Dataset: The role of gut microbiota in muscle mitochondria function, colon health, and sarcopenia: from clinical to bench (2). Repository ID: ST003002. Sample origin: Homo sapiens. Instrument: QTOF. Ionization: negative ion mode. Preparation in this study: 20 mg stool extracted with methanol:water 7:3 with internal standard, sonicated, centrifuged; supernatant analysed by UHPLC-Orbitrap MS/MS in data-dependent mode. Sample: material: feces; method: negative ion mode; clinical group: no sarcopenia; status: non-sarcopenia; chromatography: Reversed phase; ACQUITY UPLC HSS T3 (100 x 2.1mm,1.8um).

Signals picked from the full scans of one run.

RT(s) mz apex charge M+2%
377 166.865 3.2e2 - -
378 177.845 3.5e2 - -
378 218.006 3.2e2 - -
379 145.864 3.3e2 - -
379 257.176 5.2e2 - -
379 222.835 3.6e2 - -
380 488.248 2.7e2 - -
380 194.928 9.2e2 - -
381 258.819 3.7e2 - -
381 101.002 3.1e2 - -
381 201.834 7.8e2 - -
381 241.144 4.8e2 - -
382 117.020 5.2e2 - -
382 415.214 4.5e2 - -
382 254.948 3.0e2 - -
382 487.340 4.3e2 - -
382 256.822 4.0e2 - -
383 398.217 2.7e2 - -
384 231.159 3.3e2 - -
384 299.165 6.1e2 - -
384 241.793 3.1e2 - -
384 143.991 2.5e2 - -
385 220.846 5.2e2 - -
385 565.281 3.8e2 - -
385 364.937 3.5e2 - -
385 171.103 2.6e2 - -
386 448.305 5.6e2 - -
386 558.325 5.2e2 - -
386 110.984 3.6e2 - -
386 153.868 3.1e2 - -
387 201.802 8.4e2 - -
387 409.171 6.5e2 - -
387 222.831 4.2e2 - -
387 327.217 3.7e2 - -
387 101.002 2.7e2 - -
388 94.981 3.5e2 - -
388 397.166 4.6e2 - -
389 487.341 5.2e2 - -
389 179.841 2.7e2 - -
390 141.128 8.0e2 - -
390 210.999 2.9e2 - -
390 580.311 5.2e2 - -
390 331.247 4.0e2 - -
390 330.236 3.1e2 - -
391 182.930 3.0e2 - -
392 200.137 2.4e2 - -
392 114.934 2.3e2 - -
392 241.793 2.7e2 - -
393 291.159 6.3e2 - -
393 365.206 2.8e2 - -
394 509.286 6.0e2 - -
394 119.947 4.7e2 - -
394 158.847 3.0e2 - -
394 335.141 6.7e2 - -
394 227.129 4.8e2 - -
394 364.936 2.6e2 - -
395 463.246 1.0e3 1 43
395 197.118 7.6e2 - -
395 401.301 8.9e2 - -
395 404.276 6.4e2 - -
395 377.257 5.3e2 - -
395 487.290 4.4e2 - -
395 129.092 3.1e2 - -
396 393.277 5.7e2 - -
396 427.268 3.6e2 - -
396 518.319 2.9e2 - -
396 441.284 3.4e2 - -
397 330.236 4.5e2 - -
398 187.134 3.0e2 - -
398 304.191 5.6e2 - -
398 110.984 3.4e2 - -
398 387.252 3.4e2 - -
398 101.002 3.0e2 - -
399 493.315 6.2e2 - -
399 392.227 4.4e2 - -
399 365.207 3.3e2 - -
400 405.263 5.9e2 - -
400 399.183 5.9e2 - -
401 389.268 6.7e2 - -
401 241.057 5.5e2 - -
401 255.159 4.5e2 - -
401 225.026 4.1e2 - -
401 210.999 3.8e2 - -
401 197.931 2.7e2 - -
401 473.302 8.8e2 - -
401 202.153 8.7e2 - -
401 240.060 7.5e2 - -
401 224.028 7.3e2 - -
401 529.866 2.6e2 - -
402 218.006 3.5e2 - -
402 160.810 3.3e2 - -
402 182.930 2.5e2 - -
402 407.278 6.7e2 - -
402 265.142 3.4e2 - -
403 298.144 1.1e3 1 -
403 225.149 5.4e2 - -
403 361.140 4.2e2 - -
403 343.129 3.7e2 - -
403 469.226 3.5e2 - -
403 418.325 2.9e2 - -
